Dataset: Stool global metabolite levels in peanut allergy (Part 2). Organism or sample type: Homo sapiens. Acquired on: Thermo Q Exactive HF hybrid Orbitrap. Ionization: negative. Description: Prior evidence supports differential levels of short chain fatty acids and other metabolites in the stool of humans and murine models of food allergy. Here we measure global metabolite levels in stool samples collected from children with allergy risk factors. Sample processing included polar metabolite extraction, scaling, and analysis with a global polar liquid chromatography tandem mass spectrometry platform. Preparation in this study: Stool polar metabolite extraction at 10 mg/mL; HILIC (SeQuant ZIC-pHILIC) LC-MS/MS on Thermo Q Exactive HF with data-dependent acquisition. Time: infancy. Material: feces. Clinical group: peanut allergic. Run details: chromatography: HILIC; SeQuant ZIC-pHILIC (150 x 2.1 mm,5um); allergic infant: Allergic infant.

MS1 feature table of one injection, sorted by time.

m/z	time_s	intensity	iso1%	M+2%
116.0928	541	3.2e5	-	-
128.0709	541	3.2e5	-	-
220.0822	541	2.4e5	-	-
163.0974	541	1.4e5	-	-
327.1295	541	9.4e4	-	-
386.1668	541	7.8e4	-	-
226.0567	541	5.6e4	-	-
182.0454	543	2.3e5	-	-
278.0702	543	2.0e5	21	-
163.0225	543	1.4e5	-	-
451.1548	543	5.7e4	-	-
300.1198	543	4.6e4	-	-
111.0190	544	3.3e5	-	-
148.0432	544	1.3e5	-	-
189.0764	544	1.3e5	-	-
135.0445	544	8.7e4	-	-
115.0757	544	7.5e4	-	-
117.0678	544	7.0e4	-	-
114.0549	544	6.7e4	-	-
484.1935	544	6.2e4	-	-
215.0666	544	6.0e4	-	-
160.0395	544	5.5e4	-	-
114.9355	544	4.7e4	-	-
96.9766	544	4.6e4	-	-
443.1305	544	4.4e4	-	-
103.9980	544	4.4e4	-	-
335.0981	546	2.4e5	19	-
121.0286	546	1.7e5	-	-
400.1456	546	1.7e5	21	-
285.0938	546	1.5e5	-	-
162.0190	546	8.8e4	-	-
115.7744	546	8.3e4	-	-
311.0984	546	8.0e4	-	-
145.0611	546	6.0e4	-	-
215.0677	546	5.8e4	-	-
402.1610	546	5.1e4	-	-
277.0564	546	4.5e4	-	-
122.0846	547	3.4e5	-	-
161.0449	547	3.0e5	-	-
131.0898	547	9.7e4	-	-
313.1140	547	9.0e4	-	-
116.3681	547	8.0e4	-	-
244.0223	547	7.6e4	-	-
174.0764	547	6.0e4	-	-
259.1184	547	5.7e4	-	-
321.0994	547	5.5e4	-	-
205.0711	547	5.0e4	-	-
92.0207	547	4.9e4	-	-
230.0490	547	4.8e4	-	-
259.1298	549	1.7e5	-	-
294.0846	549	1.1e5	-	-
179.0119	549	1.1e5	-	-
117.0679	549	9.9e4	-	-
380.1369	549	9.1e4	-	-
147.0293	549	8.6e4	-	-
142.0501	549	7.3e4	-	-
189.0512	549	7.2e4	-	-
412.1458	549	6.6e4	-	-
95.9792	549	6.4e4	-	-
206.0666	549	6.2e4	-	-
123.9007	549	5.8e4	-	-
216.0510	549	5.6e4	-	-
92.0204	549	5.1e4	-	-
156.0636	549	4.6e4	-	-
437.1770	549	4.4e4	-	-
372.1510	550	1.6e5	-	-
147.0658	550	1.4e5	-	-
154.9660	550	1.3e5	-	-
329.1088	550	8.9e4	-	-
253.0929	550	7.9e4	-	-
176.0347	550	6.4e4	-	-
366.1398	550	5.8e4	-	-
216.0300	550	5.8e4	-	-
266.0757	550	4.9e4	-	-
93.0003	550	4.6e4	-	-
105.0183	552	2.9e5	-	-
219.0505	552	2.4e5	-	-
154.0617	552	1.9e5	-	-
173.0561	552	1.8e5	-	-
181.0502	552	1.5e5	-	-
143.1071	552	1.2e5	-	-
215.1393	552	9.9e4	-	-
96.9687	552	9.7e4	-	-
131.0341	552	8.8e4	-	-
100.0394	552	8.6e4	-	-
302.0547	552	8.6e4	-	-
337.0945	552	7.1e4	-	-
113.0235	552	6.8e4	-	-
176.0640	552	6.3e4	-	-
388.1464	552	5.1e4	-	-
401.1298	552	4.9e4	-	-
258.1092	552	4.4e4	-	-
307.0840	553	3.0e5	17	6
238.0579	553	2.3e5	21	-
215.0921	553	1.1e5	-	-
378.1072	553	9.7e4	-	-
305.0544	553	8.6e4	-	-
158.5904	553	8.1e4	-	-
117.0549	553	8.0e4	-	-
159.5427	553	8.0e4	-	-
212.0406	553	7.8e4	-	-
89.0383	553	7.7e4	-	-
281.0987	553	6.5e4	-	-
341.1084	553	5.9e4	-	-
249.0615	553	5.8e4	-	-
382.1350	553	5.8e4	-	-
400.1029	553	5.4e4	-	-
115.0391	553	5.2e4	-	-
394.1457	553	5.2e4	-	-
355.1033	553	5.0e4	-	-
91.0388	553	5.0e4	-	-
148.6137	553	5.0e4	-	-
246.0617	553	4.9e4	-	-
101.0598	555	2.3e5	-	-
121.0287	555	1.4e5	-	-
155.0368	555	1.2e5	-	-
103.0391	555	1.1e5	-	-
321.0825	555	6.5e4	-	-
157.0499	555	6.4e4	-	-
306.0877	555	6.1e4	-	-
307.1153	555	5.9e4	-	-
276.1089	555	5.8e4	-	-
271.1662	555	5.5e4	-	-
172.0608	555	5.0e4	-	-
107.8864	555	4.8e4	-	-
234.1690	555	4.5e4	-	-
153.0275	555	4.4e4	-	-
149.0768	556	2.9e5	-	-
323.0788	556	1.8e5	-	-
105.0184	556	1.7e5	-	-
315.0931	556	1.6e5	-	-
115.0756	556	1.2e5	-	-
199.1701	556	7.4e4	-	-
184.0609	556	6.6e4	-	-
156.0005	556	5.6e4	-	-
204.0511	556	4.5e4	-	-
94.0288	558	2.9e5	-	-
101.0234	558	1.6e5	-	-
193.0351	558	1.0e5	-	-
384.1884	558	8.7e4	-	-
373.1869	558	6.4e4	-	-
331.0882	558	5.7e4	-	-
339.0743	558	5.6e4	-	-
129.0549	558	5.2e4	-	-
290.1243	558	5.0e4	-	-
215.1399	558	4.8e4	-	-
265.0926	558	4.8e4	-	-
98.0238	558	4.6e4	-	-
277.0862	559	1.9e5	-	-
275.0771	559	1.5e5	-	-
201.1239	559	1.0e5	-	-
142.0503	559	8.8e4	-	-
324.1012	559	7.1e4	-	-
186.0890	559	6.2e4	-	-
123.9014	559	6.1e4	-	-
261.0729	559	4.5e4	-	-
178.0715	561	3.2e5	-	-
165.0010	561	1.7e5	-	-
202.1079	561	9.3e4	-	-
197.0450	561	9.3e4	-	-
96.9687	561	6.9e4	-	-
346.1617	561	5.8e4	-	-
288.1087	561	5.6e4	-	-
479.1075	561	4.6e4	-	-
143.0343	562	3.1e5	-	-
197.0563	562	1.5e5	-	-
176.0558	562	1.2e5	-	-
131.0706	562	7.8e4	-	-
87.0078	562	7.4e4	-	-
275.0883	562	6.8e4	-	-
131.0342	562	5.3e4	-	-
157.0502	562	5.1e4	-	-
103.9980	562	4.7e4	-	-
173.0449	563	1.1e5	-	-
165.0787	563	9.9e4	-	-
131.0900	563	8.7e4	-	-
201.1241	563	7.5e4	-	-
114.0775	563	6.1e4	-	-
117.0549	565	6.7e4	-	-
120.0690	566	1.7e5	-	-
122.5444	566	1.3e5	-	-
262.0929	566	9.9e4	-	-
207.0328	566	8.0e4	-	-
129.0186	566	7.0e4	-	-
125.0235	566	4.4e4	-	-
128.0345	568	2.3e5	-	-
398.1301	568	1.8e5	18	-
147.0293	568	9.9e4	-	-
111.0191	568	9.0e4	-	-
203.0919	568	8.2e4	-	-
114.0330	568	7.5e4	-	-
238.1189	568	6.3e4	-	-
113.0236	568	6.1e4	-	-
96.9763	568	4.5e4	-	-
430.1565	568	4.3e4	-	-
215.0227	570	2.8e5	-	-
156.0772	570	2.4e5	-	-
182.0453	570	1.3e5	-	-
143.0395	570	8.7e4	-	-
89.0081	570	7.3e4	-	-
305.1243	570	4.8e4	-	-
392.0867	570	4.7e4	-	-
176.9973	570	4.4e4	-	-
172.9921	570	4.3e4	-	-
205.0349	571	3.5e5	8	-
135.0006	571	3.1e5	-	-
180.0222	571	2.5e5	11	-
160.0610	571	1.4e5	-	-
303.1198	571	1.1e5	-	-
110.0239	571	6.9e4	-	-
292.1037	571	6.1e4	-	-
229.1191	571	5.9e4	-	-
326.1171	571	5.5e4	-	-
203.0556	571	5.3e4	-	-
175.0244	571	5.0e4	-	-
107.5393	571	4.5e4	-	-
205.0824	571	4.5e4	-	-
135.0564	573	2.3e5	-	-
180.1084	573	1.9e5	14	-
383.1225	573	1.4e5	-	-
233.0663	573	9.5e4	-	-
459.1355	573	8.5e4	-	-
147.0292	573	8.0e4	-	-
401.1561	573	7.6e4	-	-
95.9791	573	6.9e4	-	-
76.9689	573	5.3e4	-	-
373.1251	573	4.5e4	-	-
101.0234	574	1.5e5	-	-
145.0501	574	6.5e4	-	-
357.1035	574	6.4e4	-	-
461.1513	574	6.1e4	-	-
237.0612	574	5.2e4	-	-
144.0660	574	4.9e4	-	-
121.0286	576	1.2e5	-	-
387.1143	576	9.8e4	-	-
216.1238	576	8.9e4	-	-
159.0296	576	8.8e4	-	-
614.1935	576	6.7e4	-	-
616.2094	576	6.5e4	-	-
361.1404	576	6.0e4	-	-
389.1306	576	5.2e4	-	-
295.1031	576	5.1e4	-	-
283.0934	576	4.7e4	-	-
117.0183	576	4.6e4	-	-
163.0396	576	4.5e4	-	-
144.0295	577	1.3e5	-	-
145.0611	577	1.2e5	-	-
278.0566	577	1.1e5	-	-
293.0877	577	1.1e5	12	-
290.1767	577	1.0e5	-	-
253.0926	577	7.7e4	-	-
131.0900	577	7.6e4	-	-
267.0721	577	7.6e4	-	-
131.0706	577	7.3e4	-	-
175.1023	577	6.7e4	-	-
313.0228	577	6.1e4	-	-
313.0773	577	4.9e4	-	-
123.9013	577	4.6e4	-	-
581.1835	580	1.0e5	36	-
75.0076	580	8.6e4	-	-
181.0632	580	6.5e4	-	-
276.0546	580	5.8e4	-	-
242.0668	580	5.1e4	-	-
493.1442	580	4.3e4	-	-
303.0581	581	2.2e5	-	-
426.1254	581	1.6e5	19	-
308.0986	581	1.4e5	10	-
86.0361	581	1.1e5	-	-
148.0431	581	1.1e5	-	-
117.0742	581	9.4e4	-	-
144.0296	581	8.1e4	-	-
115.0391	581	7.6e4	-	-
111.0191	581	6.5e4	-	-
301.1042	581	5.1e4	-	-
337.1145	581	4.8e4	-	-
92.0207	581	4.8e4	-	-
131.0342	581	4.7e4	-	-
167.0590	581	4.4e4	-	-
458.1165	582	2.7e5	18	-
143.1070	582	1.4e5	-	-
295.0669	582	1.1e5	-	-
289.9984	582	9.9e4	-	-
103.0390	582	9.0e4	-	-
143.0398	582	8.7e4	-	-
224.0674	582	6.3e4	-	-
196.0722	582	6.1e4	-	-
396.1514	582	6.0e4	-	-
243.1349	582	5.3e4	-	-
222.0376	582	4.4e4	-	-
242.1143	582	4.4e4	-	-
101.0598	584	2.2e5	-	-
226.9507	584	8.4e4	-	-
274.0933	584	7.9e4	-	-
278.0882	584	7.2e4	-	-
131.0900	584	6.9e4	-	-
116.0484	584	6.8e4	-	-
189.0024	584	6.3e4	-	-
129.0550	584	6.2e4	-	-
254.0668	584	5.8e4	-	-
254.0780	584	5.3e4	-	-
388.1112	584	5.1e4	-	-
74.9923	584	4.4e4	-	-
335.0494	585	2.4e5	9	-
289.1404	585	9.5e4	13	-
115.0393	585	8.7e4	-	-
152.9950	585	8.0e4	-	-
166.9810	585	7.2e4	-	-
115.0749	585	5.1e4	-	-
324.1024	585	4.3e4	-	-
309.0635	587	1.4e5	-	-
327.0933	587	8.9e4	-	-
244.0824	587	8.2e4	-	-
111.0192	587	7.3e4	-	-
147.0405	587	6.3e4	-	-
167.0599	587	5.3e4	-	-
132.0657	587	4.9e4	-	-
119.0341	588	2.5e5	-	-
101.0234	588	2.2e5	-	-
301.0775	588	9.4e4	-	-
359.0844	588	8.7e4	-	-
143.0402	588	7.1e4	-	-
456.1357	588	7.1e4	-	-
163.0244	590	2.8e5	-	-
100.0394	590	1.8e5	-	-
90.9704	590	1.7e5	-	-
128.0345	590	8.9e4	-	-
95.9792	590	7.3e4	-	-
236.0772	591	2.2e5	-	-
115.0756	591	7.5e4	-	-
164.5377	591	7.1e4	-	-
71.0127	591	6.7e4	-	-
215.0669	591	4.9e4	-	-
237.0398	591	4.3e4	-	-
191.0073	592	2.7e5	-	-
220.0822	592	2.6e5	-	-
158.0454	592	2.6e5	-	-
338.0777	592	1.4e5	-	-
158.0817	592	1.4e5	-	-
365.0893	592	1.4e5	-	-
238.0717	592	8.7e4	-	-
228.0621	592	7.8e4	-	-
165.5441	592	7.1e4	-	-
74.9927	592	5.8e4	-	-
117.0185	592	5.4e4	-	-
191.1029	594	2.8e5	-	-
88.0394	594	8.7e4	-	-
221.0453	594	8.6e4	-	-
227.0405	594	8.4e4	-	-
147.0292	594	8.1e4	-	-
131.0899	594	6.8e4	-	-
343.0879	594	6.3e4	-	-
222.0979	594	6.2e4	-	-
95.9790	594	6.1e4	-	-
361.1251	594	5.9e4	-	-
364.0932	594	5.6e4	-	-
144.0662	594	5.5e4	-	-
92.0203	594	4.7e4	-	-
281.0876	594	4.6e4	-	-
383.1197	595	2.6e5	-	-
297.1189	595	1.4e5	-	-
201.0765	595	1.0e5	-	-
187.0220	595	8.8e4	-	-
253.0566	595	7.1e4	-	-
249.0225	595	7.0e4	-	-
399.1508	595	7.0e4	-	-
325.1771	595	6.2e4	-	-
191.0086	597	2.8e5	-	-
191.1045	597	1.9e5	-	-
174.0766	597	1.8e5	-	-
327.1295	597	1.7e5	16	-
121.0287	597	1.4e5	-	-
143.1071	597	1.4e5	-	-
101.0234	597	1.2e5	-	-
90.0267	597	1.1e5	-	-
203.0919	597	8.3e4	-	-
353.0698	597	7.1e4	-	-
169.0109	597	6.1e4	-	-
351.2132	597	4.6e4	-	-
157.0500	597	4.3e4	-	-
123.0443	599	2.1e5	-	-
201.0400	599	1.9e5	7	-
85.0283	599	1.8e5	-	-
224.0561	599	1.4e5	-	-
103.0391	599	1.0e5	-	-
115.0755	599	7.8e4	-	-
192.5414	599	7.4e4	-	-
548.1834	599	7.2e4	-	-
193.0709	599	7.2e4	-	-
131.0900	599	6.6e4	-	-
305.1238	599	5.5e4	-	-
96.9765	599	5.0e4	-	-
248.0774	599	4.5e4	-	-
101.0598	600	2.2e5	-	-
142.0503	600	1.5e5	-	-
123.9012	600	7.5e4	-	-
239.1147	600	6.0e4	-	-
233.1030	600	5.6e4	-	-
323.0791	600	4.8e4	-	-
100.0393	602	9.7e4	-	-
143.0392	602	7.2e4	-	-
